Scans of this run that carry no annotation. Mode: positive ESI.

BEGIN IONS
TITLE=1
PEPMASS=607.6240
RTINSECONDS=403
589.2708 999
590.2257 295
543.2104 192
544.2319 48
393.2111 45
591.2111 27
END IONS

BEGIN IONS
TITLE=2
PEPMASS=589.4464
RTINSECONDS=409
322.1235 999
393.1786 530
323.1221 218
381.2328 173
209.0543 150
394.2137 78
181.0978 76
268.0222 70
294.1828 68
542.0066 57
476.2495 56
512.0828 55
321.3625 46
293.2692 45
END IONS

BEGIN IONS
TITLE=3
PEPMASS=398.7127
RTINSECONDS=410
381.2147 999
382.3419 445
157.0653 421
363.2061 389
213.0508 360
327.2281 335
383.2929 276
253.1244 262
247.1017 183
180.0837 171
271.0766 171
273.0905 159
265.0663 158
219.1241 158
END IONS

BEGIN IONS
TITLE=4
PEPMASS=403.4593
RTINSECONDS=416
385.2178 999
367.2232 442
386.2026 211
349.2081 188
241.1347 170
253.1984 152
368.2127 96
223.0984 92
355.2438 89
331.1793 85
289.1101 80
277.1620 77
239.0824 76
291.1729 74
END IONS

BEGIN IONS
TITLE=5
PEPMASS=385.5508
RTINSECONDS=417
367.2279 999
241.1461 358
349.2112 316
223.1501 221
368.2283 213
253.1205 211
337.2106 125
235.1393 124
293.1243 110
331.1994 110
255.1874 107
350.2077 97
249.1372 96
275.1051 88
END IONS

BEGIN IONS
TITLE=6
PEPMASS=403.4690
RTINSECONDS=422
385.2199 999
367.2221 611
386.2184 237
349.2507 200
355.2054 170
241.1251 156
368.2136 114
253.1422 107
327.1736 106
337.1829 103
373.2379 87
259.1608 83
309.1984 73
223.1437 69
END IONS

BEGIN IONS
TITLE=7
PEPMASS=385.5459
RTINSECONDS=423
367.2401 999
368.2796 304
349.2056 259
241.1453 233
253.1444 131
223.1184 126
350.1917 114
259.1042 106
331.2970 77
337.1866 76
239.1651 76
271.1472 65
255.1057 64
355.2780 62
END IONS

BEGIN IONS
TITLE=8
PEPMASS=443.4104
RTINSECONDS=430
425.2339 999
395.2288 629
426.2334 585
423.1837 353
396.2135 258
424.1650 210
427.2468 153
379.2937 126
411.1430 117
408.2583 109
412.1127 105
426.4171 80
406.3006 80
244.0220 78
END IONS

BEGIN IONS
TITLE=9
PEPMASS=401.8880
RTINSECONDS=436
383.2202 999
365.2205 326
384.1991 229
347.2050 164
385.2475 123
353.1899 120
371.1989 115
367.1546 110
289.1408 98
271.1868 95
287.1477 85
307.2104 83
366.1708 82
269.1643 82
END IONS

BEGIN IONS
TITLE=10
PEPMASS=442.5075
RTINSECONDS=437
412.2796 999
423.2751 507
424.1941 491
413.2666 282
425.2662 270
400.2828 217
209.1581 206
253.2498 189
399.2165 185
347.1859 177
239.1563 175
196.0523 174
316.1284 174
251.1432 166
END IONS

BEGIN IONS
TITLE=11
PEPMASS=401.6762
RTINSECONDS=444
383.2148 999
365.2207 367
384.1966 229
353.1817 220
385.2624 204
347.2139 132
257.1088 126
355.2665 125
371.1743 120
325.2455 119
307.1562 117
241.2058 100
251.1474 100
367.2119 99
END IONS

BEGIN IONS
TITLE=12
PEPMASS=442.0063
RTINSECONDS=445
189.0900 999
261.1571 965
425.2327 784
423.2902 669
424.3193 669
201.0903 626
412.2394 484
190.1099 350
251.1562 294
203.1627 288
223.1023 251
209.1123 227
145.0856 207
422.3568 203
END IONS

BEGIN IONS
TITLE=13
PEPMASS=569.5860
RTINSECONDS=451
509.2560 999
510.2444 343
353.1821 180
511.2750 85
END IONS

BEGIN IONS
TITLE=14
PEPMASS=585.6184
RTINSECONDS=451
525.2017 999
526.1776 253
369.0847 125
527.2310 104
555.0531 61
569.2621 51
554.4630 39
293.0844 27
538.1843 26
289.1797 21
526.7744 21
510.8346 21
END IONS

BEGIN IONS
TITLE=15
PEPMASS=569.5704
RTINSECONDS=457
509.2688 999
510.2534 302
353.1644 145
511.2849 55
354.2028 29
END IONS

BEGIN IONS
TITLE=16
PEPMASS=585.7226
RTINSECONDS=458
203.0119 999
525.2856 917
487.1948 411
526.2135 165
569.1939 149
488.2281 145
554.9553 144
568.9276 93
540.8668 89
369.1798 89
423.2515 72
527.1237 70
452.2637 69
425.3681 68
END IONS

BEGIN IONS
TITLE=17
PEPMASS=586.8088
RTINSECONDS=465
525.2299 999
555.0029 612
571.9481 517
556.0314 331
526.2155 302
474.2141 286
470.1357 264
361.1781 239
572.9620 209
487.1726 204
530.9242 184
569.1808 183
526.9878 164
203.0414 157
END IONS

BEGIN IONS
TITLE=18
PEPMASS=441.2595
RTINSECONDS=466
379.1846 999
423.2069 855
353.2014 778
411.1534 579
424.2657 472
380.1846 331
412.2251 226
354.2212 207
429.1933 200
394.1532 160
393.2328 159
421.1873 140
395.2348 123
420.1859 112
END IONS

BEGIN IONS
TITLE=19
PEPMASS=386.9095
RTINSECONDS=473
352.2813 999
368.2783 962
314.2193 572
370.3168 440
350.2550 257
369.3098 211
367.2352 148
315.2475 116
334.2810 92
351.3866 65
296.3069 57
349.2278 43
326.2780 41
297.1888 38
END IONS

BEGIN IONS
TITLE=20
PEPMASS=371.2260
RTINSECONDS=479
353.2151 999
354.1440 221
335.1861 174
352.2999 156
241.1254 127
237.1875 110
253.0997 109
325.2457 90
257.1465 87
317.2001 87
309.1417 86
223.0935 78
273.1920 77
185.1410 73
END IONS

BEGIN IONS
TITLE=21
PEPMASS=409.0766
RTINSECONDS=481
336.2101 999
337.2191 313
392.3013 251
390.2711 147
203.0048 130
322.2063 122
364.3120 93
323.1397 62
391.2609 49
365.2072 45
389.2267 45
382.2718 32
294.1950 28
165.0543 28
END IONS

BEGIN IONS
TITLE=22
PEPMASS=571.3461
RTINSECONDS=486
555.9933 999
556.9773 352
511.0174 299
538.9951 182
512.0153 101
541.0227 87
539.9912 74
557.9385 74
512.9756 29
541.9745 27
END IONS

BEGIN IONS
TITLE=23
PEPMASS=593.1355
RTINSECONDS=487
575.1840 999
561.9713 973
546.9203 799
565.0195 799
562.9019 702
576.2141 653
560.9686 383
574.8408 370
565.9236 330
577.9391 289
563.8557 258
547.8843 257
191.0642 196
533.8728 180
END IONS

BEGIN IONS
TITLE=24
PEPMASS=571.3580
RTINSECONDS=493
555.9895 999
556.9720 383
511.0042 257
539.0101 183
512.0173 116
540.9861 91
540.0284 86
557.9609 66
524.0533 32
512.9819 32
527.9200 30
497.0446 20
END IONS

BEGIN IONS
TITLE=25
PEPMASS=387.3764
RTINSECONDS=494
369.2398 999
351.2493 876
370.2319 290
339.2409 269
237.1854 217
352.2150 192
225.1261 156
293.1992 120
333.2529 116
311.1784 114
201.1245 104
321.2215 89
367.2639 84
223.1812 82
END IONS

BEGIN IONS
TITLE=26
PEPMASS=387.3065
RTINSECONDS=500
367.2262 999
369.2455 836
351.2426 633
370.2763 350
352.2496 291
368.2705 286
349.2510 243
339.2269 207
225.1229 179
237.1385 152
293.1719 111
223.1320 110
241.1141 103
309.2164 103
END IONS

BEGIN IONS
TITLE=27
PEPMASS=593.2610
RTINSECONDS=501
577.9320 999
562.9175 930
561.9686 649
565.0365 575
546.9349 448
560.9426 313
565.9880 288
563.9335 266
578.9032 205
533.9790 193
547.9642 149
579.8653 144
542.9715 122
575.0340 100
END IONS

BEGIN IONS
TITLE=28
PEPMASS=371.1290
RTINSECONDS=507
351.2133 999
353.1936 964
352.2581 843
258.1770 374
241.1643 256
259.1530 213
240.2214 206
267.0910 198
239.0692 168
354.1865 166
255.1070 165
335.2308 161
323.2184 160
225.1445 153
END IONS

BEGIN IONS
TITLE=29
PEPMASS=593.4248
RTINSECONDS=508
561.9544 999
563.9548 863
562.9326 478
564.9856 330
575.3019 301
546.9566 243
361.1866 243
232.0874 192
574.2460 188
233.1134 140
576.2419 99
577.8958 87
533.0089 83
578.9607 75
END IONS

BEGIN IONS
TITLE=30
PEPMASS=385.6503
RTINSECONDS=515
368.2845 999
350.2756 534
367.2132 518
366.2337 264
349.2313 82
259.1544 63
225.1362 59
355.2872 56
308.2819 55
255.1385 54
223.1575 51
271.1552 50
241.1894 47
239.1862 42
END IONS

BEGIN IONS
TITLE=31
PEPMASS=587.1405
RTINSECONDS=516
330.9929 999
554.9694 934
526.9775 593
302.9704 300
555.9763 296
332.0029 201
527.9573 182
487.2081 163
542.2533 80
571.1544 60
558.9722 59
570.1937 53
312.9951 52
507.8589 51
END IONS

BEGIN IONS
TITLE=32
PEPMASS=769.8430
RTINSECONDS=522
751.4066 999
367.2467 976
385.2339 502
752.5238 372
368.2387 337
349.3052 296
734.4699 293
383.2516 202
241.0412 156
733.5988 143
401.2109 125
750.4503 123
483.1411 113
243.1252 104
END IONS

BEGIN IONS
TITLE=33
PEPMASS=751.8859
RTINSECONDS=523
733.4634 999
367.2441 666
734.4890 339
349.2321 317
734.1380 196
241.1549 195
365.2713 188
385.2348 170
243.0989 136
351.2582 123
366.1724 112
383.1855 111
703.4061 108
232.0363 99
END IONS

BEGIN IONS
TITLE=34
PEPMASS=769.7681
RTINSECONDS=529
751.4157 999
367.2330 830
752.4061 382
385.2555 358
368.2650 226
383.2409 223
733.4468 215
349.2038 213
734.5116 160
369.2716 114
401.2307 103
715.4924 84
739.3936 77
351.2083 72
END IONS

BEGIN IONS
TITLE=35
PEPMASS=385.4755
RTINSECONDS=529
367.2360 999
368.2303 234
349.2381 204
309.1937 118
241.1761 116
223.1562 115
355.2316 114
253.0929 108
259.1410 106
271.1315 80
255.1043 79
273.1477 62
243.1898 60
257.0703 59
END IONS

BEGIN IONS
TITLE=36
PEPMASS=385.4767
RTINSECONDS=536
367.2065 999
368.2093 234
349.2750 209
253.1382 160
255.1398 129
241.1285 113
223.1710 97
355.2759 96
273.1815 85
259.1512 78
235.1499 76
271.2030 67
243.1095 64
309.1326 62
END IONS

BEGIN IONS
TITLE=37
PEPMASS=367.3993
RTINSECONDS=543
349.2169 999
241.1500 401
309.1641 282
223.1439 232
350.1936 216
225.1722 216
235.1183 208
239.1581 201
253.1327 198
331.2517 190
237.1626 187
293.1016 185
337.2741 180
255.1575 179
END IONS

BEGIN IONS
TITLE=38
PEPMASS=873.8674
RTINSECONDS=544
471.2131 999
825.3339 468
488.3154 337
469.1588 236
472.2482 192
826.3674 154
423.2209 151
488.8114 133
487.9130 123
453.2690 115
461.7596 113
489.4639 110
489.1610 109
855.3752 106
END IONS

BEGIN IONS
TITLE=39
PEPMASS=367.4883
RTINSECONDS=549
349.2288 999
241.1359 317
253.1284 263
291.1390 247
309.1841 245
225.1671 232
235.1532 231
293.1174 212
292.1365 197
223.0914 181
321.2638 174
239.1207 169
249.1305 163
295.1588 157
END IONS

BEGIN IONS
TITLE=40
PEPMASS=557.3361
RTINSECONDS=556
539.0253 999
525.0293 477
526.0257 387
539.9962 308
527.0137 121
540.9974 88
513.0424 75
511.0241 28
514.0500 25
524.1272 24
END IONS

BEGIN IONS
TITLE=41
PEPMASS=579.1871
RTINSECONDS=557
548.0181 999
548.9789 485
530.9925 121
549.9681 120
560.9540 67
547.0657 51
531.9941 43
480.2901 36
561.9524 32
354.1719 22
END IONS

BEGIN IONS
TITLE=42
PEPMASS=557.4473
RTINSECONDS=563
539.0222 999
525.0189 462
539.9878 404
526.0471 375
457.1654 255
287.0226 246
541.0099 111
527.0810 100
272.9962 90
513.0840 88
458.1816 72
523.9690 57
514.0406 31
259.0118 31
END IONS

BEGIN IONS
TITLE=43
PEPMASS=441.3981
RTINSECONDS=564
379.2157 999
361.1905 246
423.2187 221
380.2378 211
362.2276 46
424.1848 46
378.2478 41
422.2281 39
367.2262 34
405.2556 24
END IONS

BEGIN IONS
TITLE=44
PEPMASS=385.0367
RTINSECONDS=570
367.2458 999
368.2494 225
349.2258 193
321.2356 131
255.1812 127
241.1748 114
253.1420 103
273.1987 101
201.1518 88
309.2198 86
259.1413 86
223.1339 83
293.1203 77
251.1698 73
END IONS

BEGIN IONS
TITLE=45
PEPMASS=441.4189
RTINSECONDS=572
379.2296 999
423.2356 478
422.2575 337
380.1828 184
361.1617 168
378.2099 128
424.2589 106
425.1499 54
314.2309 50
292.1629 47
210.1648 44
367.2570 42
381.2236 41
395.1996 40
END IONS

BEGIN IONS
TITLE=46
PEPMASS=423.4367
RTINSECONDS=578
361.2186 999
405.2122 607
362.1812 239
406.2479 99
363.1996 20
END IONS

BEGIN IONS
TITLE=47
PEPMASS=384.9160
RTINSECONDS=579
367.2247 999
255.1749 303
365.2135 293
253.1414 173
309.1505 145
368.2449 144
349.1735 133
337.1851 118
259.1715 112
339.2218 104
281.1840 103
241.2038 97
291.1855 96
273.1941 96
END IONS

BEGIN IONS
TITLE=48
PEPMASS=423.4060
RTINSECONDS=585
361.2057 999
405.2033 599
379.2614 318
362.2193 233
378.2273 141
406.1138 99
404.2710 66
380.2072 55
407.1896 42
363.1855 36
185.0865 35
360.2080 34
393.0796 34
359.1677 34
END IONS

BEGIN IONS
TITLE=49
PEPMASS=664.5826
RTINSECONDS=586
646.2730 999
553.1939 565
647.2676 315
606.2444 112
648.3002 99
533.3113 70
607.2795 43
551.2637 40
620.2848 24
END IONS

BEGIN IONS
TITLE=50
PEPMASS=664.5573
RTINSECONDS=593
646.2925 999
647.2796 412
553.1602 386
645.3528 200
648.2593 153
533.2249 89
606.2286 83
607.2388 73
551.3033 70
552.2634 68
627.3470 49
453.2826 45
620.2767 44
550.2802 43
END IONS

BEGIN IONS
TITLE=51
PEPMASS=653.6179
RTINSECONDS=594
608.3202 999
525.3149 901
636.2740 871
609.3002 482
507.2703 425
637.2402 242
526.3152 231
610.3257 159
508.3254 156
405.1434 141
506.3508 136
538.3234 89
566.3062 79
360.1747 64
END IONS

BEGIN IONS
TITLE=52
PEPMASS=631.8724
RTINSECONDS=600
614.2464 999
615.2806 650
275.2118 638
471.2957 435
232.0807 432
400.2885 424
261.1936 407
613.2615 358
616.3027 310
346.2390 287
485.2790 268
214.0680 253
247.0641 224
331.1582 214
END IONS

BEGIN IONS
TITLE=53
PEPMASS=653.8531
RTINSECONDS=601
610.3091 999
636.2960 980
608.2943 735
525.3250 701
638.3110 673
507.3040 647
527.2751 638
312.2950 526
637.2416 406
609.2952 386
509.3423 383
511.2689 381
526.2887 269
396.2991 268
END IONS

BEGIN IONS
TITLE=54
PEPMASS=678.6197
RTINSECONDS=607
660.3107 999
661.2659 471
620.2529 237
567.2012 145
662.3117 94
565.3199 86
621.2957 61
563.2612 52
634.3216 45
659.4221 34
566.2725 32
551.2764 28
658.4756 27
533.1949 26
END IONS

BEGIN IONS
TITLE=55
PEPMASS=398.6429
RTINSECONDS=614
380.3527 999
338.3030 968
339.3222 206
381.3546 190
296.3038 57
382.4033 46
352.3052 25
362.3534 22
297.3300 20
END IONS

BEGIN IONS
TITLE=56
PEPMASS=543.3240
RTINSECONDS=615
272.0244 999
525.0487 928
526.0363 329
243.0410 168
273.0597 137
524.0696 129
511.0491 122
527.0360 92
512.0347 71
285.0961 49
509.9489 39
271.0038 38
242.0016 34
497.0670 30
END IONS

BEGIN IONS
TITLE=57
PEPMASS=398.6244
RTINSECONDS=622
380.3312 999
338.3239 856
381.2985 280
339.3275 192
296.3070 61
379.2615 52
364.3589 49
368.3658 45
340.3240 35
352.3185 34
299.0789 28
169.0729 27
299.9885 27
327.2189 27
END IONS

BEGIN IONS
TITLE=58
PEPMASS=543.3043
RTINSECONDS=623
272.0402 999
525.0520 816
526.1068 281
273.0667 154
242.9985 149
511.0299 140
497.0112 135
409.2437 105
524.0563 88
425.3380 65
526.9569 62
512.0375 61
393.2423 54
270.8979 52
END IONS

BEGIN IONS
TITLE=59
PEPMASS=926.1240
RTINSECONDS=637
612.2811 999
613.2585 180
499.2018 101
399.1855 74
584.2843 50
427.1895 26
314.2461 20
END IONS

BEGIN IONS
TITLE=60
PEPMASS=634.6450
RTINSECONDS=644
521.1832 999
308.1204 583
336.1366 361
507.2119 278
522.1934 251
421.1878 237
549.3160 128
449.2049 94
508.2247 83
309.1240 82
337.1191 81
322.1404 81
354.1355 65
218.0302 64
END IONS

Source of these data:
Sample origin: Fungi
Mass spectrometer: amaZon X
Preparation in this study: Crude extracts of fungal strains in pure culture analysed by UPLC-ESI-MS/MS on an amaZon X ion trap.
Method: UPLC-ESI-MS/MS, amaZon X
Setting: root endosphere isolate
Material: crude extract of pure fungal culture
Project: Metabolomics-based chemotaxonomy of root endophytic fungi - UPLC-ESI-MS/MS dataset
